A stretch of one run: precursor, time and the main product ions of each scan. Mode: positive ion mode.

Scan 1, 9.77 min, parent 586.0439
127.9952 7
167.0672 6
193.0494 6
211.0644 5
213.0744 8
224.9327 5
236.1685 6
260.2368 5
308.2259 5
351.9537 6
373.9684 6
393.9683 14
441.3204 9
455.9842 12
475.9913 17
558.0129 100
558.0882 9
586.0411 41

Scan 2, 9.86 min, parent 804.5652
117.0911 79
157.1204 37
175.1313 73
177.1165 33
186.1227 40
244.1627 33
313.1967 40
331.2054 45
389.2476 74
390.2521 30
447.2902 100
505.3323 85
563.3745 48
621.4148 46
622.4171 34
679.4542 59
737.4990 30
738.4943 39

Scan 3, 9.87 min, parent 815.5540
115.0750 4
117.0902 7
157.0991 4
175.1348 5
186.1243 4
215.1479 4
291.2133 4
389.2426 7
429.2878 4
438.2926 4
447.2885 5
496.3162 4
563.3707 5
564.3680 4
621.4164 4
679.4592 4
737.4986 5
815.5575 100

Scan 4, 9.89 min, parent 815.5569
115.0749 5
117.0925 4
157.1028 9
186.1239 7
233.1755 4
389.2505 4
447.2884 7
448.2966 5
467.3058 8
505.3307 9
545.3569 5
564.3855 4
622.4111 5
679.4533 5
680.4590 5
737.4890 7
795.5351 4
815.5544 100

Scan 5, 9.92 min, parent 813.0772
117.0910 60
175.1326 53
186.1233 56
190.8987 40
233.1733 46
273.1833 46
331.2019 44
362.1614 52
389.2452 75
447.2895 100
503.3173 40
505.3250 52
563.3751 68
593.4089 40
622.4174 38
679.4598 43
737.4948 37
795.5394 51

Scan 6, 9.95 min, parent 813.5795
115.0764 60
117.0909 100
157.1073 51
175.1324 46
186.1216 100
233.1721 53
331.2051 45
362.1598 47
407.2953 41
438.2817 70
447.2852 48
505.3339 78
550.4844 37
563.3713 54
679.4561 44
699.9844 40
737.5029 43
796.5446 36

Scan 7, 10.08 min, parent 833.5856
99.0801 30
115.0735 40
117.0914 65
157.1206 45
175.1339 100
233.1739 82
331.2064 36
389.2476 67
447.2916 60
448.2953 30
505.3325 59
563.3724 53
621.4135 31
622.4084 31
679.4553 42
737.5016 36
738.5000 32
795.5397 32

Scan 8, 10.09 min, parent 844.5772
99.0798 6
115.0773 13
117.0911 12
140.0667 6
175.1327 9
186.1214 10
233.1743 10
331.2093 7
371.2413 6
389.2465 9
429.2791 7
447.2953 13
505.3296 6
563.3648 8
621.4153 11
737.4948 6
795.5266 6
844.5737 100

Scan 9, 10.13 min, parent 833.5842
117.0905 96
157.1214 48
175.1333 63
186.1231 71
233.1784 39
313.1959 65
371.2362 33
389.2510 100
447.2932 76
448.2945 34
505.3263 78
563.3737 60
621.4161 76
677.4446 32
679.4568 54
680.4558 40
737.5007 45
795.5442 59

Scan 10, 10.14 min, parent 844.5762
115.0759 4
117.0904 6
157.1181 5
175.1334 5
215.1455 3
233.1712 3
331.2005 3
447.2900 6
505.3332 8
506.3354 3
563.3781 3
621.4060 4
622.4113 5
679.4534 6
738.4960 3
795.5371 4
796.5479 3
844.5759 100

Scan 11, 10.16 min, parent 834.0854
115.0741 54
117.0919 95
157.1017 39
157.1213 36
175.1333 43
186.1232 52
233.1713 59
331.2071 38
389.2473 100
447.2891 96
505.3301 80
561.3554 38
563.3744 64
621.4168 67
622.4194 53
679.4542 52
737.4940 51
795.5379 57

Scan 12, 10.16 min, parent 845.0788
117.0907 8
175.1316 6
186.1223 4
215.1400 5
331.2119 4
389.2489 4
445.2838 4
447.2905 8
487.3209 3
505.3297 6
563.3702 4
621.4102 5
679.4532 4
737.5009 4
795.5393 4
843.4930 3
843.5684 10
845.0792 100

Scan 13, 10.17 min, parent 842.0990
115.0752 31
117.0907 96
175.1308 59
186.1245 40
215.1447 35
233.1767 29
313.2036 34
331.2034 29
390.2515 31
447.2896 100
505.3314 35
506.3322 28
563.3749 57
621.4112 46
679.4565 71
680.4641 30
737.4962 45
738.5038 26

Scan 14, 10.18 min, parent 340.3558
88.0733 4
95.0847 4
97.1027 5
100.0744 8
102.0937 8
108.0888 4
111.0810 10
111.1154 4
115.1287 4
130.1247 5
135.1147 7
163.1502 4
171.1124 4
173.1021 4
200.2012 4
210.1069 4
338.3418 10
340.3555 100

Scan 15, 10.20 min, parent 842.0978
117.0904 39
157.1238 25
166.1261 20
175.1317 100
186.1241 52
233.1757 46
244.1600 21
273.1819 31
291.2144 21
389.2476 23
390.2468 20
447.2903 45
505.3320 39
564.3727 27
621.4189 59
622.4129 26
679.4546 23
737.4927 25

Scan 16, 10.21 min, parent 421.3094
110.0773 2
153.0189 2
160.0968 2
211.1436 2
243.1754 2
253.1183 3
306.1915 2
309.1854 7
321.1353 4
329.2459 2
335.1475 2
365.2456 18
366.2493 6
367.2644 2
375.2501 2
419.3502 2
419.4516 2
421.3069 100

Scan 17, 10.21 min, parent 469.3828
109.1058 6
111.1183 8
119.8665 7
127.1175 10
157.9661 7
175.0901 7
199.0737 7
223.0320 6
263.1470 6
357.1805 6
391.1950 6
410.4064 6
427.3593 6
453.2777 6
467.3751 7
467.4710 7
467.5546 10
469.3834 100

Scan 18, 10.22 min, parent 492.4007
95.0886 87
149.0215 100
179.1906 51
195.1055 57
197.0316 56
197.1572 52
209.0997 52
222.9103 51
251.0556 60
279.1309 52
302.0837 52
318.7924 53
323.2144 89
363.7914 52
370.2226 59
421.3047 63
435.2547 57
489.2855 54

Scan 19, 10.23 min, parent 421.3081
91.0560 3
149.0214 3
172.0862 3
184.9840 3
213.0444 2
215.0073 3
277.2378 3
309.1835 13
309.2557 3
310.1815 5
365.2465 35
365.3394 2
366.2517 6
367.2586 3
387.8369 3
416.1281 2
419.3250 3
421.3069 100

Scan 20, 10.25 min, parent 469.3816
80.9494 7
97.0622 6
135.1193 6
172.0940 5
180.9839 7
192.0771 6
210.9837 6
248.0506 6
253.2493 5
257.9972 6
383.2237 5
385.2810 6
422.0447 6
427.3494 6
466.5278 8
467.3174 9
467.5361 7
469.3827 100

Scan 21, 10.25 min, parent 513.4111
88.0782 8
96.0797 6
127.1108 6
142.9397 7
190.8971 6
202.2130 7
209.0939 8
221.0859 6
256.2615 10
257.2678 10
274.2735 8
283.2638 16
309.7949 6
315.1921 6
347.2154 6
376.1204 6
511.4850 6
513.4099 100

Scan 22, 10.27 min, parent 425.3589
86.1082 13
87.0514 13
114.0583 13
114.0923 10
120.0798 11
121.1035 11
127.0749 11
149.0275 11
149.0954 11
156.9908 10
170.9902 10
172.1722 11
172.9896 10
190.9987 17
289.1555 11
301.1757 11
325.1613 11
425.3577 100

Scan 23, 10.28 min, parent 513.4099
124.0458 6
154.0435 5
193.1281 5
218.2283 6
228.2341 5
229.1529 5
256.2621 18
271.1029 5
274.8039 5
283.2628 9
287.1525 6
311.2941 5
344.2254 8
369.1753 6
415.1433 5
449.3682 5
469.3250 6
513.4106 100

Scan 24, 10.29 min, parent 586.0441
133.0661 8
138.9118 7
287.9467 7
331.9562 7
373.9647 9
391.9973 8
393.9760 8
411.9863 7
425.2358 8
475.9833 17
476.0616 7
504.3353 7
556.2502 7
558.0157 100
559.0069 8
559.0535 8
582.3810 7
586.0451 24

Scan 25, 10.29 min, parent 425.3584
102.9696 10
108.9892 9
111.1182 9
116.9938 8
121.0970 7
158.9945 9
165.0846 8
175.0716 7
198.9979 13
235.1341 8
284.2886 9
293.0999 7
321.0702 7
359.2023 9
383.2275 12
385.0663 8
423.3140 11
425.3586 100

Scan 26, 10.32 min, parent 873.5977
117.0881 6
157.1328 6
175.1333 8
181.9498 4
186.1243 12
233.1721 8
284.8118 4
331.2035 4
371.2382 5
389.2520 6
390.2560 6
447.2868 9
505.3264 8
563.3728 10
621.4175 10
679.4597 6
737.5097 5
873.5975 100

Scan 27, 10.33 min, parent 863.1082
97.0642 32
115.0751 100
117.0923 58
157.1230 31
175.1314 34
186.1241 47
233.1742 42
313.1995 34
389.2474 69
448.2888 33
503.3091 28
563.3734 78
621.4135 41
679.4517 63
680.4566 32
737.4955 36
795.5350 44
853.5771 34

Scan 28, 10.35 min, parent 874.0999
99.0822 4
117.0918 4
157.1012 5
175.1300 6
195.0031 5
215.1441 4
389.2511 6
447.2923 9
448.2959 4
505.3388 3
621.4154 5
622.4253 4
679.4592 10
764.5098 3
795.5385 5
796.5532 3
872.5825 10
874.0981 100

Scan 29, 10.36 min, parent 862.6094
99.0780 55
115.0739 65
117.0904 100
157.1199 81
175.1320 90
186.1250 56
215.1624 64
233.1737 84
389.2503 100
447.2906 79
505.3336 88
563.3730 99
621.4158 58
679.4626 79
680.4628 40
737.4969 76
738.4940 52
796.5457 49

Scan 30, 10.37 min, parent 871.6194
117.0914 36
157.1012 58
157.1214 38
175.1299 40
233.1719 42
291.2126 28
313.1954 27
371.2421 31
389.2485 79
447.2917 87
448.2922 27
505.3331 100
563.3730 71
621.4116 77
679.4546 41
737.4983 52
795.5375 37
853.5831 53

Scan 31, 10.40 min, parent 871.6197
117.0907 100
175.1316 52
177.1156 26
186.1226 45
215.1402 37
273.1809 34
389.2503 51
447.2907 67
448.2895 40
449.2982 27
505.3362 56
563.3721 76
564.3840 25
621.4122 66
679.4527 57
737.4941 42
795.5403 36
853.5778 42

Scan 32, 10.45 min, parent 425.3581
109.1014 7
133.0939 7
148.9111 7
156.9759 7
158.9859 7
173.0106 6
174.9918 10
181.0474 7
184.9868 9
185.0105 6
191.1802 6
198.9989 9
206.9896 6
336.1272 7
339.1404 8
356.8110 7
365.3395 6
425.3590 100

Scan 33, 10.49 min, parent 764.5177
175.1333 31
186.1268 59
215.1621 43
233.1772 39
267.1152 30
322.2097 29
335.1950 29
357.0928 29
395.0259 31
409.2773 29
429.2919 32
444.1453 37
447.2880 32
467.3091 43
468.3096 29
525.3405 29
583.3881 36
764.5247 100

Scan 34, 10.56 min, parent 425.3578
126.9832 12
128.9508 13
141.0190 14
167.0374 12
167.0701 14
170.9948 18
171.0709 14
174.0216 12
185.0058 13
189.0032 17
199.0261 18
207.0555 16
297.2357 12
304.9894 12
325.2513 12
343.2050 13
423.2366 14
425.3585 100

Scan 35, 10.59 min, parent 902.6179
99.0834 10
117.0927 11
157.1024 13
175.1351 15
215.1577 8
235.1570 9
331.2080 9
389.2519 7
447.2907 12
505.3275 25
563.3773 7
621.4148 12
679.4614 7
737.5098 12
795.5358 10
796.5421 6
854.5712 6
902.6199 100

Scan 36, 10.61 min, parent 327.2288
98.9653 8
115.9650 8
116.9725 8
118.9673 9
128.9679 7
202.8540 9
203.8865 8
218.8839 9
220.8649 8
228.8966 9
230.8639 9
233.8988 10
235.9003 9
243.8858 15
256.2596 8
281.1507 8
325.2136 8
327.2289 100

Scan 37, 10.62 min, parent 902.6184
117.0934 4
175.1352 6
186.1227 6
190.9001 4
197.1127 4
215.1447 6
233.1772 4
244.1676 5
302.1981 4
389.2474 5
447.2874 8
505.3351 5
563.3751 6
621.4198 5
679.4606 6
795.5437 5
853.5809 5
902.6199 100

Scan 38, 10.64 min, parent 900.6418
117.0912 93
118.0933 40
175.1337 57
186.1234 49
233.1715 39
235.1609 49
291.2139 46
389.2490 41
447.2899 71
505.3269 52
563.3759 59
621.4177 100
622.4234 38
679.4559 59
680.4666 40
737.4982 74
738.4957 61
795.5380 62

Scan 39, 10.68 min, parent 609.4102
117.0931 9
175.0760 9
184.9761 8
186.1275 8
249.9987 8
290.1538 8
322.2078 12
371.2408 11
380.2477 14
387.2308 11
389.2455 15
409.2654 11
409.7731 14
438.2751 10
467.2891 8
505.3268 9
563.3644 10
609.4127 100

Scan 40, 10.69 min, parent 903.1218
117.0912 5
157.1209 3
175.1346 5
186.1251 3
233.1801 2
389.2433 4
447.2912 6
448.2961 3
505.3331 2
621.4128 7
679.4543 7
680.4620 3
737.4988 4
738.5018 3
795.5377 3
853.5787 5
901.6174 4
903.1213 100

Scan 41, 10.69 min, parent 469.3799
132.0997 7
135.0964 8
157.9862 6
175.0008 7
185.0077 8
198.9981 6
237.0466 6
263.1343 6
271.2112 7
282.9532 7
283.1071 7
287.1740 18
293.1308 8
327.2223 6
335.2097 8
351.2461 7
466.5367 9
469.3852 100

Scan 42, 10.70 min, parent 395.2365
130.9970 42
134.0955 100
153.0206 51
155.0129 66
159.0373 46
173.0095 76
174.9936 54
176.9917 60
186.9875 38
189.0033 61
233.1235 77
247.0969 41
304.0633 40
313.1714 77
322.2559 52
347.2195 44
349.2339 68
395.2349 69

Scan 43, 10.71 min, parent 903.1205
99.0805 3
175.1318 8
186.1230 4
244.1646 3
389.2454 3
447.2892 5
448.2922 3
505.3326 6
506.3376 3
564.3775 3
621.4170 5
679.4594 6
680.4651 5
737.4969 5
795.5414 4
854.5812 3
901.6018 3
903.1211 100

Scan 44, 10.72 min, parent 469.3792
101.0665 6
131.0585 7
142.9993 6
157.0134 6
167.0084 10
187.0066 6
200.9968 11
213.0400 7
226.0973 8
229.1081 6
247.0376 6
249.0537 6
262.1487 6
287.1751 28
288.2339 6
359.2222 6
467.4103 8
469.3819 100

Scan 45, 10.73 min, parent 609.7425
86.1027 17
233.1819 25
273.1907 20
313.2006 25
327.2317 22
331.2088 20
343.2212 25
380.2410 41
389.2465 29
409.2680 18
437.2937 17
438.2978 27
448.3044 20
467.3067 28
467.8246 19
563.3793 20
604.4807 18
609.7451 100

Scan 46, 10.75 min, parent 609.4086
93.0720 14
109.0994 19
157.0333 12
176.0832 14
215.1416 13
309.3267 13
351.2275 24
380.2376 18
380.7368 13
389.2437 23
409.7674 24
429.2766 14
458.2941 19
495.3016 14
503.3204 12
505.3261 28
554.9013 12
609.4100 100

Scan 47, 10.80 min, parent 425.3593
130.9993 22
132.9952 13
145.0175 11
147.0108 14
158.9765 18
158.9932 11
159.0123 12
170.9972 14
173.0094 18
174.9900 23
181.0528 17
185.0123 30
189.0038 33
191.0168 12
195.0705 11
203.0186 13
341.1914 14
425.3575 100

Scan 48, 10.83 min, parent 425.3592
145.0136 15
157.0166 16
158.9935 23
170.9942 15
173.0066 18
174.9891 41
176.9884 13
181.0525 15
183.0421 17
184.9851 17
185.0122 17
189.0013 15
190.9986 26
199.0034 14
205.0078 14
221.0625 15
341.1913 14
425.3571 100

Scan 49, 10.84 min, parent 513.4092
88.0764 9
156.9586 8
195.0558 8
211.1511 8
213.0534 8
256.2587 10
283.2645 22
286.9496 8
287.1690 10
288.1765 8
298.2168 7
332.1308 9
340.9625 7
343.2215 15
373.2216 8
470.3826 8
474.2606 7
513.4098 100

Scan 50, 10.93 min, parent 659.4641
64.9215 3
80.9495 3
165.0875 2
177.1108 2
199.0767 2
207.1042 2
225.0793 2
327.1865 2
366.3817 3
392.1751 2
419.2500 5
420.2546 3
491.2779 4
491.3416 3
526.6747 2
648.5810 2
657.4190 2
659.4614 100

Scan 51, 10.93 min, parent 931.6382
117.0913 7
175.1344 6
186.1255 5
233.1750 9
244.1661 5
371.2433 4
389.2486 6
447.2865 8
448.2962 6
505.3305 6
506.3274 6
563.3713 6
621.4186 11
680.4607 5
739.5090 6
795.5407 6
854.5857 5
931.6416 100

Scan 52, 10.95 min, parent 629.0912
117.0939 11
175.0719 8
313.2008 18
327.2262 14
331.2063 10
377.0851 7
380.2472 11
389.2515 12
409.2698 18
438.2856 9
438.7823 16
447.2881 12
467.8180 9
503.3236 9
505.3314 8
563.3741 18
621.4134 12
629.0922 100

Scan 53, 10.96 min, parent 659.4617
165.0926 8
181.9525 8
208.8989 9
211.0273 8
229.9996 8
268.9378 7
281.1107 8
287.1820 10
327.1326 7
327.2549 10
337.1524 10
419.2400 7
491.2735 9
526.3600 9
563.4987 8
572.2521 8
657.4921 9
659.4590 100

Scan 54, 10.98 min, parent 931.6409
115.0749 7
117.0929 5
175.1316 5
177.1170 3
215.1438 7
244.1679 4
389.2499 4
447.2917 6
505.3339 7
563.3766 4
621.4156 14
679.4653 7
737.5005 7
795.5374 7
851.5488 4
853.5811 5
854.5825 4
931.6403 100

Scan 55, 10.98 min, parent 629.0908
157.1230 8
232.1145 8
233.1752 10
273.1686 11
332.2089 9
380.2434 17
389.2502 30
409.2670 9
429.2777 10
438.2987 12
438.8087 11
447.2902 13
496.8256 9
505.3286 13
554.3587 10
563.3769 19
621.4234 9
629.0894 100

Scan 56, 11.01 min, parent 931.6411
117.0904 9
157.1230 3
175.1346 4
186.1226 6
206.1413 4
233.1740 4
389.2492 4
447.2928 4
505.3352 5
563.3696 5
621.4100 7
679.4573 8
737.5016 5
738.5002 4
795.5426 5
853.5766 4
911.6272 3
931.6413 100

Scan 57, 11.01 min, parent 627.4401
157.1166 29
175.1300 29
186.1244 36
249.0600 32
321.2327 27
351.2236 31
351.7232 32
380.2447 29
389.2409 28
438.7968 29
447.2898 48
448.2850 27
467.8084 47
505.3311 46
542.0037 29
563.3731 48
621.4162 44
624.0308 100

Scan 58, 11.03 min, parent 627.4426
175.1329 50
301.1334 44
327.2271 35
331.2081 53
351.2222 39
371.2346 36
389.2493 96
438.2820 57
438.7839 41
447.2907 100
467.3060 41
496.3230 43
505.3348 60
525.3454 48
563.3696 53
621.4171 47
624.0309 95
624.3763 41

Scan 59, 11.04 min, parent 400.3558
115.9647 23
116.0691 10
116.9701 16
117.9582 21
118.9630 12
118.9772 10
160.0869 10
175.9567 10
181.0709 11
185.0113 14
187.0283 10
190.9054 17
239.0675 10
309.1810 14
343.2272 13
357.1681 12
373.9653 13
400.3578 100

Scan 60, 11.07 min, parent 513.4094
80.9477 10
104.9906 8
155.0939 9
169.1112 10
180.8711 7
256.2637 44
283.2598 32
311.2927 9
328.2255 10
343.2244 22
354.8091 8
367.0211 7
377.2127 9
402.9950 8
469.2654 8
470.3776 8
470.4761 8
513.4116 100

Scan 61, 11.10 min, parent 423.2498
131.0004 36
146.9823 36
167.0136 44
167.9938 40
170.9983 35
173.0135 34
174.9865 100
184.9861 33
185.0077 46
191.0152 32
199.0000 40
213.0434 36
215.0339 46
321.1544 31
337.1631 40
377.2176 41
377.2722 31
421.2316 45

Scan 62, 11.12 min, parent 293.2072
93.0701 16
114.0882 11
115.9636 100
115.9878 12
117.9587 93
119.9546 23
119.9711 11
120.9244 11
123.1157 11
133.9788 23
147.9474 13
169.0207 11
180.0780 14
213.9433 15
229.9576 20
250.1371 11
274.0898 11
291.2667 12

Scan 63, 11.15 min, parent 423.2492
146.9807 59
158.9948 64
160.9885 50
170.9950 85
174.9918 83
176.9865 57
184.9814 52
185.0094 72
187.0022 48
189.0028 100
191.0016 48
199.0287 57
213.0404 48
217.0351 61
321.1408 71
341.2040 74
359.2085 78
421.2392 56

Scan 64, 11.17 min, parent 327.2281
104.0071 8
115.9656 17
116.9723 9
117.9598 9
192.8713 13
210.8847 14
215.8898 15
216.8916 8
222.8645 10
233.8997 10
235.9006 21
238.8752 11
240.8738 11
243.8835 11
261.8948 14
263.0409 9
325.2121 17
327.2293 100

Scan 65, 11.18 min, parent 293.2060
104.0091 12
115.8572 11
115.9642 100
117.9595 70
119.9549 17
121.0993 10
124.1235 9
133.9727 23
135.9760 12
149.0908 12
154.9999 13
158.0113 10
166.1362 10
189.0617 12
211.9465 17
229.9594 14
245.2413 10
263.8798 10

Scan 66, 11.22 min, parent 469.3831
93.8888 6
110.0836 7
128.9853 5
131.0016 5
142.9968 6
170.9974 9
176.9846 5
179.0046 5
185.0114 8
189.0077 7
215.0403 7
227.0390 6
247.1375 5
339.1854 9
342.1767 5
357.1931 8
467.5370 6
469.3838 100

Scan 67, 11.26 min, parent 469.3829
140.0704 8
151.0168 6
176.0121 6
181.0556 9
185.0061 9
186.0212 9
196.0537 6
199.0038 6
201.0286 6
221.0889 6
223.0991 6
231.0498 9
243.0670 7
260.1187 7
288.1765 10
340.1688 7
466.5308 14
469.3837 100

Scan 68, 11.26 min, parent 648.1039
117.0939 16
186.1233 11
197.1278 10
205.1066 12
291.2180 9
313.2038 14
321.2380 13
331.2076 12
371.2351 11
389.2467 19
429.3040 10
438.7831 12
447.2952 13
448.2968 10
467.3071 14
505.3266 26
645.4945 11
648.1017 100

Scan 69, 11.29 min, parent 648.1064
313.1992 6
331.2046 5
380.2429 6
389.2545 9
409.2672 12
438.7888 7
445.2647 5
447.2955 7
467.8161 5
496.3351 6
525.3451 5
561.3522 5
564.3689 5
583.3924 5
604.2802 5
645.4892 12
646.4938 5
648.1030 100

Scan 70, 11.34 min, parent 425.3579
100.9566 15
116.9694 29
145.0165 14
155.0085 17
158.9917 16
164.9878 18
170.9977 22
174.9895 28
176.9874 18
185.0088 27
187.0063 18
191.0013 21
197.0677 21
199.0259 17
201.0268 21
215.0323 17
223.0931 14
425.3596 100

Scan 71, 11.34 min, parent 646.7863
175.1337 58
197.1154 57
215.1445 70
331.2105 55
380.2432 59
389.2484 81
438.2825 84
438.7896 69
439.2910 54
447.2884 72
448.2918 57
496.3173 67
503.3129 63
505.3365 100
506.3324 57
563.3740 62
621.4139 99
622.4120 58

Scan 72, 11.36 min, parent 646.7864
115.0732 40
203.0903 36
331.2051 38
342.2169 33
371.2398 34
380.7424 34
389.2502 51
409.2667 48
438.2873 40
438.7872 40
447.2894 100
467.8121 45
496.3207 68
496.8278 39
505.3369 58
554.3548 40
563.3721 56
621.4106 78

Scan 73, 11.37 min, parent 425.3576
143.0039 14
157.0159 15
160.9733 15
169.0300 14
173.0104 15
174.9876 32
176.9852 20
184.9851 15
185.0135 35
187.0034 18
189.0092 21
191.0008 18
203.0153 17
207.0668 16
219.0778 13
283.1290 15
341.2100 15
425.3587 100

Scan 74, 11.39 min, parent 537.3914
123.1134 6
175.0123 9
189.0096 6
195.0889 6
218.0772 10
237.2206 6
246.1134 7
256.2665 8
284.0274 6
301.2085 8
310.2745 6
325.2198 6
351.2480 6
373.1926 6
373.2323 8
401.1133 6
535.3206 37
537.3943 100

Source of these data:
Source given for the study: environmental samples
Instrument: maXis
Preparation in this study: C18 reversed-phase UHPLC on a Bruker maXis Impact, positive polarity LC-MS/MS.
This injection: setting: cave; material: bacterial isolate
Title: Cave Bacteria Metabolic Profiling
Keywords: Cave Bacteria
